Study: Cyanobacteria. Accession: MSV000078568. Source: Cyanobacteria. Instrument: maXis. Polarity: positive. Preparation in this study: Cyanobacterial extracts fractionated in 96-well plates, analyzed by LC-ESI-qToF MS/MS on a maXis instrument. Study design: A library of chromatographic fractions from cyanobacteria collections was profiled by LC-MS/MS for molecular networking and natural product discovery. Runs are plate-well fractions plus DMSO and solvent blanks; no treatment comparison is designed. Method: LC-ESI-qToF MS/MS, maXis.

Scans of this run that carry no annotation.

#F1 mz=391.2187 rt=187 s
145.099:90
237.142:90
238.179:92
277.148:150
288.123:111
301.139:96
302.143:124
312.159:89
313.145:92
331.115:100
331.150:115
332.152:108
333.172:108
333.206:108
357.168:246
359.182:432
360.185:188
361.189:124
363.144:125
372.138:108
373.196:118
389.193:999

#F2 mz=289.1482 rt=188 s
101.025:116
109.063:166
141.067:201
143.087:178
145.100:186
147.118:292
163.077:144
171.116:138
197.133:130
198.101:120
212.075:126
215.106:132
225.064:134
229.117:999
231.138:152
233.114:405
234.071:118
234.123:172
260.171:120
269.221:148
287.126:429
287.236:174

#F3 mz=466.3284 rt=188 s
147.114:101
157.098:118
159.114:120
185.135:93
199.148:117
209.130:134
213.160:100
227.135:102
227.176:154
267.180:102
293.225:117
319.239:233
337.249:301
338.262:90
387.211:97
389.197:110
412.284:999
413.288:392
430.292:467
431.296:242
448.306:260
449.308:131

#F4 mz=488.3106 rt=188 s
109.096:561
133.112:693
151.114:612
161.130:581
187.048:653
197.116:999
199.060:551
202.121:551
205.083:673
222.138:918
225.106:999
229.118:551
246.145:571
248.142:601
257.042:622
275.091:632
281.129:571
293.172:571
421.263:785
431.203:948
470.324:642
485.239:591

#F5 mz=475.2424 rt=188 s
131.087:773
160.121:556
177.048:878
195.106:540
227.060:500
297.190:508
319.154:588
323.159:717
345.162:709
359.213:564
359.284:532
360.178:524
385.181:709
388.178:524
389.706:548
397.191:621
407.158:532
415.195:701
443.196:725
444.214:999
457.257:717
473.262:886

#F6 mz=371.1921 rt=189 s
68.960:512
101.067:538
145.100:487
147.058:555
161.092:786
167.086:470
173.132:572
191.115:504
195.056:504
205.086:504
239.098:504
277.148:546
287.201:487
291.191:487
294.125:504
299.130:478
303.166:546
326.197:546
329.167:794
341.177:999
343.187:674
369.178:478

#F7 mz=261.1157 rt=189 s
109.065:189
121.070:218
122.073:228
143.085:182
161.060:169
161.096:189
169.065:185
177.129:345
179.074:189
179.105:797
183.138:172
185.072:172
187.144:176
188.100:254
189.131:234
201.087:999
203.140:303
223.146:211
224.154:169
225.160:215
227.124:169
230.105:221

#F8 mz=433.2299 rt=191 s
133.098:272
171.116:450
179.088:285
224.145:277
226.122:303
233.116:346
237.093:277
259.136:303
267.116:307
299.197:385
323.070:277
355.188:359
357.205:472
357.679:294
363.685:290
373.162:446
399.255:325
400.211:394
403.201:294
405.181:325
431.201:999
431.233:463

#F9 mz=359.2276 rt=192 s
109.102:126
146.082:64
157.098:123
169.097:153
179.108:69
185.045:71
187.149:69
191.148:65
199.068:74
211.142:64
213.126:66
215.140:104
225.161:87
226.131:66
239.141:86
279.141:66
281.186:70
289.136:72
299.199:104
330.203:66
343.193:73
357.202:999

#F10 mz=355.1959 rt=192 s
105.068:762
137.056:675
143.055:874
143.078:699
149.098:699
156.055:737
157.096:999
159.080:775
171.113:824
191.071:675
213.127:699
217.124:787
227.148:962
249.164:687
270.168:799
271.078:749
279.113:675
279.210:749
281.185:850
318.218:699
335.151:687
336.139:737

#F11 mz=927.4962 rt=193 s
119.086:82
153.050:76
167.102:70
298.179:72
329.173:81
405.245:72
415.212:156
417.175:74
417.226:82
443.205:337
444.205:151
463.691:83
473.160:74
475.227:999
476.237:213
477.243:87
513.222:83
529.206:81
591.279:77
839.438:72
923.013:79
925.458:133

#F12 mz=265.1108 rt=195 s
109.101:552
119.085:415
123.119:364
135.110:356
142.078:548
143.084:584
145.097:693
147.118:498
159.117:466
169.101:337
170.111:372
173.132:446
185.134:462
196.089:341
197.117:999
209.133:451
211.146:580
219.099:983
223.142:478
225.161:337
263.126:403
263.162:341

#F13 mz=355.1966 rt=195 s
111.080:773
143.084:630
155.052:630
157.096:964
171.114:666
174.140:726
185.102:630
196.092:678
199.010:619
219.099:607
227.093:630
241.125:630
259.169:999
275.094:607
281.185:643
293.039:690
294.708:856
309.153:630
323.170:666
345.143:726
346.190:690
353.210:619

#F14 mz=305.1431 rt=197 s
98.975:259
107.084:268
109.099:330
131.085:259
145.071:268
155.084:508
187.146:464
193.010:263
197.110:290
211.147:370
215.190:294
227.122:397
243.169:281
245.108:799
265.103:656
266.106:263
267.213:281
269.223:446
271.134:308
285.215:446
303.116:477
303.232:999

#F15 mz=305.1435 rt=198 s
95.087:214
109.101:303
113.058:223
123.076:217
135.080:247
137.062:287
137.097:321
139.073:241
147.083:196
150.103:196
187.146:199
197.121:199
216.110:199
239.086:196
243.079:196
245.113:373
245.146:223
265.103:999
287.199:303
287.239:406
303.119:489
303.229:226

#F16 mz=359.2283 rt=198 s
109.099:175
145.104:79
151.038:88
165.029:72
166.133:73
176.117:93
180.091:70
181.982:73
225.089:77
235.056:73
236.125:73
243.136:109
246.104:71
255.138:103
267.212:76
277.142:72
298.203:73
299.203:103
301.169:92
319.189:72
330.659:86
357.201:999

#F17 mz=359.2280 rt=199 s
109.101:61
127.112:58
133.068:61
137.092:70
173.129:66
193.120:60
197.120:101
209.129:104
227.142:57
228.087:61
253.132:67
266.019:59
271.157:67
280.138:61
284.111:66
301.179:77
315.155:60
321.155:59
329.181:76
342.209:60
356.182:70
357.202:999

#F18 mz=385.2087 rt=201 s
133.100:67
139.053:72
162.051:71
171.033:65
222.183:72
233.076:67
245.118:131
265.160:80
265.199:73
269.143:80
273.222:73
287.112:88
305.134:999
306.138:374
307.144:99
321.134:77
337.695:77
341.205:97
343.227:113
367.185:74
369.240:67
383.179:88

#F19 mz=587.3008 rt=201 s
95.050:57
119.081:58
137.093:56
147.075:58
195.128:61
209.050:59
219.100:58
253.104:95
303.190:86
305.136:999
306.138:241
319.146:57
347.190:57
357.207:125
359.220:147
399.691:57
405.193:61
459.130:58
539.271:58
541.724:59
557.255:70
585.293:93

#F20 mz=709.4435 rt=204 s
109.101:145
134.110:125
163.117:138
190.093:140
197.130:138
316.297:138
317.216:128
323.209:125
341.171:221
357.199:230
359.217:999
360.221:323
361.232:261
373.196:351
375.208:459
417.222:191
491.266:168
550.271:138
560.793:136
564.268:130
647.385:134
707.380:128

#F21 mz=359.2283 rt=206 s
109.099:651
131.085:126
142.059:118
171.082:118
181.081:130
189.089:435
213.124:187
215.142:236
217.118:175
220.933:122
231.132:126
232.136:140
262.128:124
285.141:124
300.141:122
301.097:140
327.195:209
329.171:155
329.208:167
330.204:193
341.204:354
357.203:999

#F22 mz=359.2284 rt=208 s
95.050:217
109.099:999
146.076:224
189.090:684
190.091:258
190.108:356
209.128:349
213.120:290
219.137:241
231.134:300
241.072:224
243.131:290
253.162:220
299.114:230
328.198:346
329.174:265
329.208:681
330.206:283
339.207:230
341.207:443
343.223:332
357.200:831

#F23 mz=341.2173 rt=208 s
99.899:713
135.078:636
139.072:765
143.084:830
171.100:662
173.129:752
187.146:804
191.098:675
204.192:687
207.121:817
227.063:636
249.142:636
257.160:804
257.227:713
261.104:999
269.083:830
278.219:636
309.128:675
321.693:675
323.237:648
330.195:765
339.101:636

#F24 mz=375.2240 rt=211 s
109.098:98
128.114:92
143.086:97
145.102:122
149.093:94
286.152:153
287.156:113
299.157:114
305.138:99
325.173:179
337.174:107
339.193:151
341.173:350
342.175:110
343.185:400
344.190:258
355.188:86
356.697:91
357.163:111
357.204:191
359.217:82
373.197:999

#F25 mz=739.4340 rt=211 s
179.104:134
189.087:143
199.113:102
320.136:108
323.163:105
327.154:109
341.203:133
359.214:204
361.235:97
365.212:97
381.202:999
382.200:214
389.183:166
391.216:148
399.217:116
401.227:119
403.242:106
405.257:131
413.237:106
418.217:113
419.243:109
423.212:102

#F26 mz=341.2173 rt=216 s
93.073:778
121.101:615
125.095:500
129.069:567
141.001:519
146.082:519
163.104:500
184.971:596
202.068:586
212.112:490
234.099:557
237.130:586
265.065:567
273.137:567
283.201:624
285.137:634
288.238:509
290.157:500
294.134:538
294.202:653
339.156:845
339.192:999

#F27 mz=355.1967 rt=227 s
105.073:612
109.056:500
124.964:431
137.093:422
146.102:500
160.079:551
187.064:474
191.107:448
211.113:543
226.099:560
227.111:681
275.061:465
277.069:457
280.148:457
281.162:422
290.144:465
295.167:672
312.166:525
313.176:999
316.109:439
325.123:586
353.233:431

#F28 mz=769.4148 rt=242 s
109.098:77
161.100:83
163.105:80
165.083:77
167.045:82
185.058:85
205.095:85
258.119:110
274.207:85
316.195:79
355.183:372
375.195:79
434.214:80
437.191:999
438.193:245
535.272:86
629.387:83
631.781:104
680.700:86
690.409:80
699.628:85
724.419:82

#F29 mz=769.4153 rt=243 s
133.098:66
150.840:78
177.064:71
203.019:70
233.126:70
256.102:75
262.057:70
289.086:86
289.124:71
349.218:68
355.187:105
356.185:95
393.258:75
419.663:87
436.201:69
437.191:999
438.197:290
439.208:100
453.187:69
636.261:68
679.402:69
688.208:68

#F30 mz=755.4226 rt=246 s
107.084:82
158.965:84
197.093:85
199.029:87
203.065:93
213.125:82
263.167:79
267.160:95
283.168:87
339.189:82
361.229:84
373.194:78
380.807:102
396.224:79
435.221:85
437.192:999
438.196:379
451.100:79
479.127:79
566.701:87
721.336:79
753.420:81

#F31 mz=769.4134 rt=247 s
355.184:230
356.191:59
437.192:999
438.194:270
439.197:46

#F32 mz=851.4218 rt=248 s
131.092:82
165.085:77
246.120:75
256.172:77
308.208:75
321.119:83
339.197:97
355.191:87
356.201:77
359.227:73
373.205:97
389.231:99
391.173:88
398.037:95
437.194:999
438.193:128
440.205:94
441.187:90
496.122:75
528.409:80
664.240:111
849.458:77

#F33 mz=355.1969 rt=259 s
105.067:486
111.002:467
115.044:476
125.020:706
158.962:467
171.114:476
185.901:541
212.145:486
220.061:531
237.182:486
266.120:531
279.137:522
288.201:467
289.960:504
295.163:999
302.941:495
312.170:467
323.158:843
330.181:550
338.233:476
343.182:458
347.710:504

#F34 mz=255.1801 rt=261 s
135.078:132
141.068:155
143.082:232
152.060:136
155.083:228
156.090:151
167.085:197
169.098:118
170.106:127
171.117:108
182.109:176
183.116:222
185.130:170
197.133:999
198.136:141
211.145:158
212.159:155
213.128:122
213.161:731
214.165:141
225.123:119
237.165:137

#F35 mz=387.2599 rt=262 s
118.076:738
138.966:647
140.071:669
160.089:715
197.102:636
249.906:624
258.157:545
271.088:624
274.013:647
274.121:545
286.140:704
293.036:636
303.159:590
308.125:579
316.160:590
325.172:602
327.228:851
328.237:976
345.279:806
357.192:999
360.833:692
385.229:874

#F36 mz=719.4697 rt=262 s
153.071:65
159.080:71
234.125:75
323.145:68
327.227:353
343.234:70
346.253:80
355.188:263
356.190:127
357.192:81
387.249:999
388.254:328
388.972:64
389.255:175
466.675:60
511.869:65
515.771:60
542.271:75
555.223:70
581.211:63
665.421:59
704.791:65

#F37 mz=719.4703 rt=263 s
123.109:65
138.097:64
147.010:60
150.101:60
327.228:267
355.188:236
356.187:91
357.197:102
359.224:72
385.197:60
387.249:999
388.252:378
389.223:89
389.255:116
390.068:72
390.233:68
428.276:89
552.118:60
572.272:61
574.790:60
699.307:60
707.812:60

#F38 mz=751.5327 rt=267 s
151.078:85
153.024:85
153.073:100
181.102:81
229.155:102
303.073:95
327.230:213
338.182:95
385.236:149
387.250:999
387.325:102
388.258:149
389.256:118
428.276:83
519.308:83
568.319:80
601.779:81
607.304:95
645.831:83
671.071:80
674.762:80
722.840:88

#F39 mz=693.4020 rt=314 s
110.029:87
213.125:91
276.153:103
311.211:96
372.203:78
373.208:432
374.221:143
425.280:84
433.230:144
434.226:109
458.274:81
505.405:88
515.733:78
516.285:343
517.292:88
534.292:201
576.315:95
577.302:131
633.364:999
634.363:263
635.366:166
691.420:118

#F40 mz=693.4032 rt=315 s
373.210:382
375.208:66
407.167:70
433.228:209
443.167:65
516.286:148
517.290:117
518.308:64
523.244:90
534.293:222
535.294:166
554.759:60
554.867:65
576.305:107
577.301:82
577.600:65
594.326:101
602.478:67
629.847:62
633.362:999
633.453:77
634.366:365

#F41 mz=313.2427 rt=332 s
125.071:480
145.110:530
150.066:729
195.031:630
198.103:450
207.095:540
229.119:530
230.937:520
236.129:440
241.137:520
249.907:430
253.145:450
267.014:520
267.225:470
267.941:610
269.923:559
270.276:480
276.910:789
289.930:480
293.165:440
294.947:440
297.187:999

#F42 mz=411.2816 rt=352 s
108.086:310
119.092:366
156.036:298
169.044:981
188.028:298
211.084:651
240.129:509
241.142:478
255.117:552
277.142:310
278.137:391
281.138:999
283.141:310
287.161:354
309.176:360
316.100:298
319.862:317
324.115:379
341.234:335
370.887:509
388.887:310
394.259:540

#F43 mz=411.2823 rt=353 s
50.921:218
156.037:572
156.077:312
157.045:457
169.044:999
224.128:226
240.132:670
253.022:282
255.115:252
255.141:243
257.138:277
269.136:371
270.144:256
279.120:231
281.141:252
282.141:222
328.942:329
366.237:235
366.736:239
367.228:239
368.197:248
393.259:713

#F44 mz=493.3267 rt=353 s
109.098:515
139.025:652
142.059:641
155.062:999
156.077:641
171.056:558
171.075:747
220.942:621
221.105:694
227.084:589
230.115:641
243.122:621
287.144:537
330.243:515
381.188:537
404.672:684
424.168:505
435.234:768
442.196:537
454.727:578
490.244:515
491.192:505

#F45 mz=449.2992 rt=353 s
141.051:662
186.083:574
187.081:637
197.010:587
214.994:574
268.124:675
278.944:699
281.075:574
298.045:612
324.227:612
354.910:649
367.159:637
368.992:625
369.049:612
377.192:574
383.707:675
395.706:625
397.125:600
412.498:999
420.283:600
429.184:662
447.367:587

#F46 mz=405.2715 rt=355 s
111.038:292
123.082:248
131.001:292
155.064:281
161.095:254
172.112:259
184.117:254
229.185:319
235.142:265
248.888:248
285.070:248
293.137:999
294.137:238
299.166:373
305.134:302
311.217:340
319.687:362
340.213:238
341.194:259
348.152:297
361.873:254
403.240:373

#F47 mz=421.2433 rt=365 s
97.059:722
187.081:614
200.092:842
250.174:590
256.092:590
263.102:722
284.855:638
288.914:999
296.874:770
300.072:686
300.911:625
301.135:553
312.370:638
337.165:758
366.221:566
372.379:710
378.689:553
378.910:602
379.177:578
381.145:614
397.191:578
416.220:638

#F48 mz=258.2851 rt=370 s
101.949:198
147.080:193
158.083:267
160.986:277
165.158:272
170.014:257
171.080:247
187.097:287
187.165:277
197.141:193
198.922:237
201.084:232
214.985:223
216.930:223
225.154:242
230.072:183
240.266:213
254.960:203
256.262:213
256.298:999

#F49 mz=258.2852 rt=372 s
111.113:363
121.097:305
135.113:363
145.069:528
155.084:355
155.993:396
173.127:421
174.100:297
179.963:322
184.023:289
186.915:570
187.105:372
189.164:396
215.140:330
216.925:322
217.923:437
219.937:388
233.059:380
236.943:462
256.201:388
256.261:685
256.296:999

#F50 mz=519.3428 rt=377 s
108.036:403
149.093:412
157.103:447
160.119:447
185.112:692
219.135:491
303.229:421
307.172:421
325.179:999
326.176:473
350.902:473
375.209:657
383.153:429
403.240:421
415.300:491
435.433:412
440.678:508
478.296:421
480.484:552
488.294:438
504.305:517
517.254:421

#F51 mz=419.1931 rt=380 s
123.111:698
124.951:904
157.098:698
218.143:840
221.051:714
223.148:714
233.050:856
275.124:793
293.234:761
297.249:745
303.194:698
311.246:777
321.127:682
331.159:682
332.137:999
335.191:856
340.121:777
350.414:809
360.224:745
371.186:761
372.921:682
417.267:714

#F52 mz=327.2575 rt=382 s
137.952:416
179.147:324
180.992:407
183.109:361
184.030:324
214.018:490
235.206:481
247.158:361
270.152:370
272.877:425
279.163:370
280.198:398
285.280:999
298.152:425
301.108:527
302.882:342
311.193:416
325.159:407
325.241:361

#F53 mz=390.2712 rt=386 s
107.970:306
127.004:313
145.091:367
149.026:632
166.084:999
222.109:551
231.887:326
251.123:415
259.099:340
263.106:394
281.099:313
285.117:421
293.176:408
305.138:353
327.183:367
338.702:360
347.157:313
349.968:408
361.222:380
384.928:313
387.274:333
388.246:387

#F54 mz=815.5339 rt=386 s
134.096:821
185.112:857
189.123:910
221.122:910
241.152:928
251.176:821
281.089:928
298.217:875
304.981:839
363.852:803
390.269:821
401.200:839
424.246:910
443.259:839
489.284:910
523.220:803
550.692:910
588.050:893
656.451:857
671.354:946
705.442:999
809.385:803

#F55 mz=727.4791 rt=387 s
131.083:495
218.096:582
226.958:514
290.167:562
314.276:553
321.287:562
347.161:572
361.240:572
379.185:591
497.158:495
528.286:514
584.407:562
598.361:524
627.221:562
628.658:591
635.248:912
644.274:514
665.272:999
667.257:824
671.771:572
685.277:553
718.847:718

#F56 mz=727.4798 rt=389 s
261.159:369
310.852:383
319.232:369
329.176:326
339.061:411
358.127:326
369.194:383
422.301:475
437.245:999
455.711:383
549.805:425
567.739:354
577.321:333
579.724:354
606.318:362
626.269:340
665.266:454
666.042:404
667.248:326
668.283:326
684.839:354
725.630:454

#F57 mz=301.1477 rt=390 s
143.088:949
175.154:783
185.131:749
191.101:999
199.149:833
204.929:732
217.150:616
220.930:683
240.238:716
242.989:816
243.206:732
244.913:999
245.075:849
252.911:616
256.921:633
265.192:650
279.053:932
279.158:816
282.064:949
283.121:716
285.215:732
298.141:732

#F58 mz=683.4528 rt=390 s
153.090:623
159.123:623
171.118:844
172.120:688
185.074:584
242.167:999
287.151:700
335.125:584
345.172:688
352.073:753
396.787:610
513.825:779
540.316:700
559.428:714
593.725:597
600.314:636
616.827:649
634.826:649
663.979:675
680.367:610
681.053:727
681.364:714

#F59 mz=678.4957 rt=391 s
149.073:685
151.141:714
175.104:999
187.143:728
213.165:728
239.107:728
246.076:899
247.198:828
275.127:813
315.159:728
336.128:771
341.203:728
341.244:714
343.189:685
353.662:842
397.128:714
435.836:656
507.303:771
568.802:714
611.086:842
635.348:656
676.448:685

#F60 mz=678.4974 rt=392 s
299.177:762
303.010:745
310.200:796
314.193:796
362.200:914
366.141:711
371.850:745
392.170:897
394.709:864
401.196:711
407.203:931
418.233:914
470.233:999
565.740:830
603.719:711
610.250:813
614.817:931
618.737:897
637.442:711
663.430:847
676.407:711
676.847:948

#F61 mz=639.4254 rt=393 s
142.059:566
155.082:588
171.074:688
225.043:577
227.138:666
230.111:688
231.172:566
238.167:577
276.148:711
301.136:555
303.138:599
307.123:566
315.205:644
375.209:588
405.160:666
513.300:611
526.804:555
535.331:577
535.796:633
553.293:999
635.804:655
637.376:577

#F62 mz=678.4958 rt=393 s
149.059:757
159.120:999
187.143:773
189.103:709
191.107:918
215.061:725
216.110:854
234.017:789
241.146:821
267.170:709
327.229:757
342.191:709
357.201:838
357.904:854
375.130:709
439.291:805
471.248:725
479.288:838
497.733:757
618.800:821
661.478:773
670.317:741

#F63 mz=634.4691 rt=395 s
127.040:692
133.086:666
181.123:589
185.131:768
226.941:679
247.148:602
255.138:999
271.209:704
276.168:602
289.124:615
307.192:615
319.155:602
325.191:692
366.191:640
427.129:602
430.913:615
437.191:717
439.200:807
504.765:628
528.812:653
540.941:628
591.361:628
